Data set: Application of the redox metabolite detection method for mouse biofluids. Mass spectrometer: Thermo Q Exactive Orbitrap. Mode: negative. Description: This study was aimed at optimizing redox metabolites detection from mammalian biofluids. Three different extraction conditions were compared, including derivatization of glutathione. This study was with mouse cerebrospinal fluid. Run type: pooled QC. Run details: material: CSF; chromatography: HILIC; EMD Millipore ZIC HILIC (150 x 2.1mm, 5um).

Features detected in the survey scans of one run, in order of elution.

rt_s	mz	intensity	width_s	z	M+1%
534	278.002	3.8e4	9	-	-
534	353.993	3.6e4	9	-	-
534	280.236	3.5e4	3	-	-
534	442.183	3.3e4	4	-	-
534	473.185	3.2e4	10	-	-
534	438.024	3.0e4	4	-	-
536	112.988	3.7e5	15	-	-
536	570.998	1.8e5	4	1	30
536	426.937	1.4e5	4	-	-
536	570.046	1.1e5	15	-	-
536	259.984	1.1e5	4	-	-
536	72.993	1.0e5	10	-	-
536	386.066	7.1e4	9	-	-
536	357.027	6.9e4	9	-	-
536	587.027	6.8e4	31	-	-
536	305.051	6.7e4	4	-	-
536	299.043	6.0e4	4	-	-
536	347.027	5.3e4	4	-	-
537	392.053	1.0e5	7	-	-
537	284.267	6.6e4	4	-	-
537	371.067	5.9e4	7	-	-
539	359.024	2.3e4	6	-	-
540	102.020	1.8e5	22	-	-
540	373.029	1.2e5	15	-	-
540	331.072	8.8e4	21	-	-
540	394.053	8.8e4	4	-	-
542	350.050	2.8e5	10	-	-
542	83.014	2.7e5	16	-	-
542	242.220	1.1e5	4	-	-
542	515.232	1.1e5	6	-	-
543	433.006	2.4e4	27	-	-
543	565.037	3.9e5	22	-	-
543	177.092	2.4e5	170	-	-
543	223.028	1.6e5	4	-	-
543	261.150	1.6e5	4	1	3
543	441.181	1.3e5	6	-	-
543	391.034	1.1e5	4	-	-
545	535.075	1.8e5	7	1	8
545	282.252	1.6e5	4	-	-
545	374.053	1.6e5	4	-	-
546	501.217	1.2e5	16	-	-
546	351.035	4.6e4	19	-	-
546	359.020	3.0e4	27	-	-
546	543.060	2.9e4	21	-	-
546	73.029	4.2e5	21	-	-
546	375.003	4.0e5	17	1	6
546	86.001	3.1e5	13	-	-
546	234.992	2.5e5	4	-	-
546	233.155	1.7e5	7	-	-
546	374.031	1.3e5	4	-	-
546	394.016	1.2e5	4	-	-
548	112.988	4.2e5	13	-	-
548	110.025	3.1e5	75	-	-
548	393.049	3.0e5	29	-	-
548	393.013	2.7e5	13	-	-
548	549.058	2.4e5	19	-	-
548	241.217	1.8e5	4	-	-
548	426.937	1.7e5	4	-	-
548	103.004	1.7e5	6	-	-
548	261.150	1.4e5	4	-	-
548	381.025	1.3e5	4	-	-
548	533.059	1.3e5	4	-	-
548	396.998	1.1e5	4	-	-
549	117.019	3.9e5	95	-	-
549	157.014	3.5e5	16	-	-
549	389.014	3.2e5	23	-	-
549	300.040	2.4e5	15	1	4
549	437.020	2.2e5	10	-	-
549	72.993	2.2e5	6	-	-
549	375.015	2.1e5	6	1	3
549	339.200	1.5e5	9	-	-
549	267.233	1.5e5	4	-	-
549	566.040	1.5e5	4	-	-
549	520.036	1.2e5	4	-	-
550	260.993	3.1e4	10	-	-
550	351.075	2.6e4	12	-	-
551	117.008	3.6e5	19	-	-
551	229.977	1.8e5	10	-	-
551	396.971	1.5e5	3	-	-
551	572.058	1.3e5	33	-	-
551	558.066	1.2e5	6	-	-
551	297.154	1.2e5	4	-	-
551	293.176	1.1e5	4	-	-
552	573.031	1.8e5	15	1	10
552	322.022	2.6e5	6	-	-
552	487.200	1.5e5	4	-	-
552	278.998	1.4e5	4	-	-
553	361.048	3.4e5	27	-	-
553	359.066	2.5e4	27	-	-
554	389.003	1.1e5	4	-	-
554	386.065	1.1e5	4	-	-
554	550.060	1.1e5	4	-	-
554	376.041	1.0e5	4	-	-
554	331.072	9.8e4	4	-	-
554	309.019	9.5e4	13	-	-
555	570.998	4.1e5	4	-	-
555	83.014	3.3e5	15	-	-
555	426.938	1.8e5	3	-	-
555	391.033	1.1e5	6	-	-
555	557.058	1.1e5	7	-	-
